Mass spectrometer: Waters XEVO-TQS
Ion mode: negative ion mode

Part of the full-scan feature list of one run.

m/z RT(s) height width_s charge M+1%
166.954 684 1.9e6 18 - -
166.506 684 1.3e6 21 - -
174.124 684 5.6e5 21 - -
209.013 684 4.9e5 21 - -
166.762 686 1.8e6 11 - -
154.726 686 1.5e6 47 - -
254.977 686 1.4e6 24 - -
190.961 686 9.0e5 40 - -
165.289 686 8.6e5 37 - -
98.965 686 7.6e5 24 - -
118.683 686 7.1e5 55 - -
94.483 689 9.2e5 50 - -
97.172 689 6.2e5 21 - -
387.036 689 5.7e5 16 - -
177.837 689 3.5e5 18 - -
172.843 691 3.2e6 29 - -
166.634 691 2.0e6 13 - -
166.570 691 1.5e6 24 - -
175.020 691 1.2e6 13 - -
174.508 691 1.0e6 16 - -
95.316 691 8.9e5 26 - -
173.612 691 8.7e5 11 - -
119.131 691 5.7e5 29 - -
173.100 694 3.1e6 32 - -
172.971 694 2.7e6 45 - -
94.611 694 1.9e6 11 - -
232.892 694 1.0e6 18 - -
121.052 694 9.5e5 21 - -
61.704 694 7.3e5 29 - -
136.865 694 5.9e5 37 - -
337.043 697 1.6e6 11 - -
200.947 697 6.7e5 18 - -
156.775 697 6.6e5 13 - -
72.972 697 6.3e5 24 - -
116.955 699 2.9e6 13 - -
117.019 699 2.8e6 13 - -
117.083 699 2.8e6 16 - -
117.147 699 2.5e6 13 - -
194.609 699 2.2e6 11 - -
216.951 699 2.0e6 21 - -
